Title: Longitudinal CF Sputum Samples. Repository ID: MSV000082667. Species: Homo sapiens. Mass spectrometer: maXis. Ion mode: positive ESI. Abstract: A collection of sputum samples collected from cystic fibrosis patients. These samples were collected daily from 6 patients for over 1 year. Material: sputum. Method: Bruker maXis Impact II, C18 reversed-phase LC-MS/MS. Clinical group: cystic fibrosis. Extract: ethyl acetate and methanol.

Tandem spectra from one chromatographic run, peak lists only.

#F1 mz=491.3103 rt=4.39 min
• 70.0605[188]
• 84.0397[216]
• 86.0919[1000]
• 102.0519[289]
• 155.0802[383]
• 157.1064[164]
• 203.1376[204]
• 211.1452[175]
• 225.1714[530]
• 253.1664[284]
• 256.1300[161]
• 270.1927[234]
• 284.1264[299]
• 355.2849[272]
• 366.2504[256]
• 383.2785[425]
• 468.3686[662]
• 469.3680[173]

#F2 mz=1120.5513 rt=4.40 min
• 223.1076[79]
• 251.1035[132]
• 287.1359[84]
• 380.1478[371]
• 381.1472[81]
• 398.1689[384]
• 399.1696[72]
• 493.2297[96]
• 497.2387[309]
• 498.2430[73]
• 610.3195[72]
• 611.3020[67]
• 628.3312[1000]
• 629.3349[307]
• 741.4167[125]
• 890.3868[117]
• 989.4539[114]
• 1120.5481[193]

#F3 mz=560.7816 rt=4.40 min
• 84.0395[67]
• 86.0922[196]
• 132.0989[112]
• 136.0730[197]
• 213.0863[124]
• 223.1072[1000]
• 224.1096[104]
• 231.1705[75]
• 251.1038[384]
• 252.1087[65]
• 269.1244[82]
• 270.1094[166]
• 287.1345[237]
• 370.1710[73]
• 380.1491[236]
• 381.1526[89]
• 398.1692[256]
• 497.2367[95]

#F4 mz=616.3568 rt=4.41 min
• 86.0919[308]
• 87.0934[32]
• 102.0507[75]
• 110.0672[43]
• 120.0796[60]
• 129.0623[31]
• 132.0990[59]
• 197.1276[115]
• 215.1390[1000]
• 216.1416[125]
• 225.1246[57]
• 243.1341[751]
• 244.1381[144]
• 261.1460[67]
• 338.2054[55]
• 356.2212[64]
• 374.2295[37]
• 485.2578[31]

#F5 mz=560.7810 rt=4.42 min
• 70.0605[157]
• 72.0765[162]
• 84.0393[86]
• 86.0916[252]
• 136.0742[220]
• 159.0893[91]
• 186.0865[89]
• 213.0879[150]
• 223.1075[1000]
• 224.1105[140]
• 242.1508[98]
• 251.1014[361]
• 252.1067[94]
• 270.1092[169]
• 287.1364[217]
• 380.1479[294]
• 398.1671[226]
• 399.1701[86]

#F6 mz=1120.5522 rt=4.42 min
• 223.1088[79]
• 251.1029[174]
• 270.1093[82]
• 380.1481[311]
• 398.1693[293]
• 493.2311[129]
• 497.2369[257]
• 498.2381[76]
• 610.3215[86]
• 611.3127[84]
• 628.3311[1000]
• 629.3357[260]
• 630.3339[84]
• 741.4202[115]
• 890.3917[122]
• 989.4559[99]
• 990.4608[78]
• 1120.5499[137]

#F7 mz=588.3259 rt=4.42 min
• 84.0413[61]
• 86.0916[396]
• 102.0524[81]
• 120.0774[1000]
• 121.0804[125]
• 186.1232[83]
• 199.1803[58]
• 215.1382[78]
• 231.0960[154]
• 233.1646[484]
• 243.1327[65]
• 244.0933[164]
• 253.1672[67]
• 261.1611[61]
• 344.1659[73]
• 443.2217[67]
• 460.2481[68]
• 573.3352[110]

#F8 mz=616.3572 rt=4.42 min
• 70.0594[62]
• 86.0917[340]
• 102.0547[62]
• 110.0690[68]
• 120.0773[105]
• 129.1007[74]
• 132.1026[142]
• 185.0781[56]
• 197.1245[255]
• 215.1393[983]
• 216.1427[127]
• 225.1242[85]
• 243.1327[1000]
• 244.1364[175]
• 261.1460[144]
• 267.1073[63]
• 356.2207[113]
• 374.2311[66]

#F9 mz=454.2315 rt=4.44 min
• 70.0604[219]
• 72.0768[121]
• 86.0915[1000]
• 113.0679[255]
• 115.0819[159]
• 120.0769[421]
• 132.0999[179]
• 173.1272[318]
• 184.0706[105]
• 185.0574[108]
• 199.1806[180]
• 202.0806[301]
• 212.1392[150]
• 230.0762[648]
• 238.1200[114]
• 255.1448[114]
• 302.1720[96]
• 343.1603[257]

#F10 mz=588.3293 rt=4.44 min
• 70.0592[53]
• 86.0919[227]
• 102.0506[54]
• 120.0778[460]
• 129.1044[48]
• 199.1824[95]
• 200.1811[56]
• 203.1008[498]
• 204.1031[62]
• 215.1316[51]
• 227.1742[91]
• 231.0967[1000]
• 232.1015[159]
• 233.1657[167]
• 243.1380[72]
• 245.1860[101]
• 344.1865[330]
• 345.1872[102]

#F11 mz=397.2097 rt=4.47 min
• 70.0588[54]
• 86.0920[383]
• 87.0958[61]
• 120.0771[816]
• 121.0801[51]
• 132.0993[98]
• 156.0945[91]
• 184.0922[56]
• 201.1243[1000]
• 229.1161[219]
• 242.1094[56]
• 249.1254[224]
• 252.0976[51]
• 271.1432[53]
• 272.1624[94]
• 276.1335[136]
• 277.1164[84]
• 376.1839[51]

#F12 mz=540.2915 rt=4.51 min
• 70.0599[76]
• 86.0917[299]
• 104.0481[78]
• 110.0720[69]
• 120.0779[216]
• 173.1273[1000]
• 188.0706[140]
• 201.1213[254]
• 225.1217[65]
• 230.1193[75]
• 231.1126[78]
• 249.1228[113]
• 253.1434[68]
• 254.1535[65]
• 255.1124[75]
• 263.1348[127]
• 455.2213[92]
• 538.3206[119]

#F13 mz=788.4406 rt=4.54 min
• 86.0923[66]
• 145.0953[98]
• 173.0908[345]
• 197.1272[58]
• 215.1381[131]
• 227.1737[51]
• 243.1338[252]
• 302.1349[1000]
• 303.1375[138]
• 314.1715[50]
• 356.2175[58]
• 374.2308[69]
• 387.2264[125]
• 415.2180[318]
• 416.2263[61]
• 528.3042[97]
• 544.2662[47]
• 657.3511[63]

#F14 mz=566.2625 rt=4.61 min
• 72.0770[40]
• 86.0930[63]
• 120.0797[51]
• 130.0608[53]
• 132.0783[55]
• 142.0850[48]
• 143.1124[43]
• 144.0785[95]
• 159.0898[1000]
• 160.0935[123]
• 170.0565[55]
• 171.1112[32]
• 187.1066[234]
• 201.1219[28]
• 215.1019[33]
• 335.1400[315]
• 336.1405[46]
• 352.1715[43]

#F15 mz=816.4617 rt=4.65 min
• 86.0921[327]
• 159.0894[277]
• 203.1380[150]
• 255.1489[175]
• 272.1748[1000]
• 273.1793[153]
• 287.1730[244]
• 297.1582[364]
• 300.1706[197]
• 315.1678[444]
• 400.2550[169]
• 410.2416[159]
• 428.2538[252]
• 473.2512[191]
• 483.2385[340]
• 501.2471[258]
• 596.3184[154]
• 614.3332[156]

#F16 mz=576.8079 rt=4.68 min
• 72.0756[86]
• 86.0923[143]
• 110.0687[49]
• 120.0782[1000]
• 121.0806[123]
• 129.0975[57]
• 159.0906[76]
• 201.1231[75]
• 219.1490[333]
• 230.0784[109]
• 247.1483[55]
• 261.1597[47]
• 271.1736[51]
• 288.2036[57]
• 343.1613[75]
• 451.2314[52]
• 564.3157[164]
• 565.3151[47]

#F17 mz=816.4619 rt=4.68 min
• 86.0932[238]
• 159.0899[190]
• 200.1426[155]
• 255.1516[201]
• 272.1755[1000]
• 287.1700[224]
• 297.1573[287]
• 300.1715[308]
• 315.1664[402]
• 342.1816[145]
• 400.2566[242]
• 410.2398[214]
• 428.2524[213]
• 483.2375[226]
• 484.2305[143]
• 501.2458[186]
• 568.3237[158]
• 586.3315[229]

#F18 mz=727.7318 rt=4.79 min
• 74.0555[65]
• 86.0923[284]
• 101.0669[105]
• 120.0774[382]
• 136.0731[209]
• 142.1216[76]
• 173.0549[60]
• 187.1432[1000]
• 188.1459[85]
• 215.1391[185]
• 230.0766[165]
• 261.1250[67]
• 262.1195[78]
• 292.1689[63]
• 293.1147[81]
• 349.1511[156]
• 377.1438[173]
• 389.2207[70]

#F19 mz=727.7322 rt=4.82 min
• 70.0594[93]
• 86.0920[460]
• 120.0765[372]
• 129.0999[120]
• 136.0743[218]
• 187.1434[1000]
• 188.1459[102]
• 203.0663[103]
• 215.1379[136]
• 229.1525[113]
• 230.0767[192]
• 249.1594[97]
• 293.1118[95]
• 316.1526[121]
• 349.1520[112]
• 377.1476[153]
• 490.2292[90]
• 523.3229[89]

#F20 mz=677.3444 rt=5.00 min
• 86.0925[204]
• 120.0776[1000]
• 157.0575[129]
• 174.0866[410]
• 184.0716[186]
• 202.0820[514]
• 207.1120[176]
• 219.1508[138]
• 230.0735[222]
• 288.2058[156]
• 329.1476[192]
• 331.1397[360]
• 332.1284[143]
• 343.1621[129]
• 349.1535[315]
• 417.2451[163]
• 564.3141[203]
• 565.3245[132]

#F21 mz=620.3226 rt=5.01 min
• 72.0769[214]
• 110.0670[125]
• 120.0780[249]
• 136.0713[139]
• 144.0770[113]
• 207.1134[1000]
• 230.0788[186]
• 235.1050[286]
• 277.1215[117]
• 329.1519[171]
• 331.9634[125]
• 413.9767[164]
• 475.9893[134]
• 477.9922[225]
• 540.0078[353]
• 547.2969[108]
• 558.0076[110]
• 564.3155[227]

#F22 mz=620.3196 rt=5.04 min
• 207.1131[250]
• 393.9727[483]
• 455.9855[377]
• 477.9912[271]
• 540.0067[1000]
• 558.0178[356]

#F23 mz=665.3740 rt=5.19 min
• 70.0615[90]
• 84.0762[90]
• 86.0920[468]
• 120.0758[86]
• 129.0980[93]
• 130.0828[82]
• 136.0722[399]
• 141.0994[151]
• 147.1108[111]
• 169.0944[317]
• 173.1261[1000]
• 201.1207[275]
• 260.1991[139]
• 261.1206[127]
• 282.1801[68]
• 428.2907[292]
• 472.2527[104]
• 591.3542[65]

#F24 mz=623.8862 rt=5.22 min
• 70.0602[33]
• 86.0920[44]
• 110.0673[63]
• 120.0758[61]
• 187.1467[39]
• 188.1440[36]
• 247.1161[40]
• 274.9359[46]
• 413.9763[47]
• 415.9742[36]
• 457.9851[38]
• 475.9956[62]
• 477.9850[66]
• 529.2039[49]
• 540.0069[220]
• 558.0242[79]
• 622.0284[1000]

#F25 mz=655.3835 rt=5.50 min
• 70.0602[159]
• 86.0916[258]
• 104.0503[199]
• 167.0815[274]
• 184.1078[142]
• 200.1357[186]
• 212.1039[682]
• 228.1323[186]
• 246.0896[1000]
• 247.0942[171]
• 280.1686[319]
• 325.1874[254]
• 359.1778[590]
• 427.2415[134]
• 442.2699[344]
• 444.2656[106]
• 472.2639[238]
• 509.2649[112]

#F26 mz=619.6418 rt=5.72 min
• 86.0932[191]
• 120.0783[179]
• 187.1090[182]
• 333.1638[209]
• 393.9685[245]
• 415.9693[251]
• 475.9953[194]
• 477.9860[311]
• 540.0079[1000]
• 558.0107[421]

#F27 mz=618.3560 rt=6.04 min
• 86.0925[491]
• 120.0750[394]
• 137.0561[440]
• 179.1049[278]
• 181.0822[315]
• 234.1247[352]
• 241.0819[269]
• 258.1134[602]
• 313.1606[301]
• 390.1774[546]
• 393.9716[468]
• 405.1762[352]
• 477.9841[384]
• 519.2149[370]
• 540.0044[1000]
• 558.0082[269]

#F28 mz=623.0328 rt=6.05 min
• 123.0406[423]
• 325.1597[269]
• 413.9799[634]
• 455.9915[251]
• 476.0101[379]
• 477.9907[648]
• 540.0042[952]
• 558.0137[551]
• 602.0281[282]
• 623.0266[1000]

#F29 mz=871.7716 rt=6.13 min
• 86.0918[217]
• 104.0478[261]
• 120.0774[177]
• 127.0841[348]
• 143.1158[401]
• 175.0896[592]
• 203.0836[628]
• 246.0903[145]
• 260.1072[1000]
• 261.1114[193]
• 302.1554[214]
• 315.1125[131]
• 345.1955[515]
• 373.1890[174]
• 703.3681[129]
• 716.9030[229]
• 717.4058[176]
• 774.4085[144]

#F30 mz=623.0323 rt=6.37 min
• 86.0904[250]
• 251.1312[207]
• 331.9526[191]
• 349.9666[176]
• 351.9538[213]
• 413.9809[352]
• 455.9942[349]
• 475.9986[244]
• 478.0003[414]
• 540.0049[1000]
• 541.0206[210]
• 558.0150[367]
• 623.0288[895]
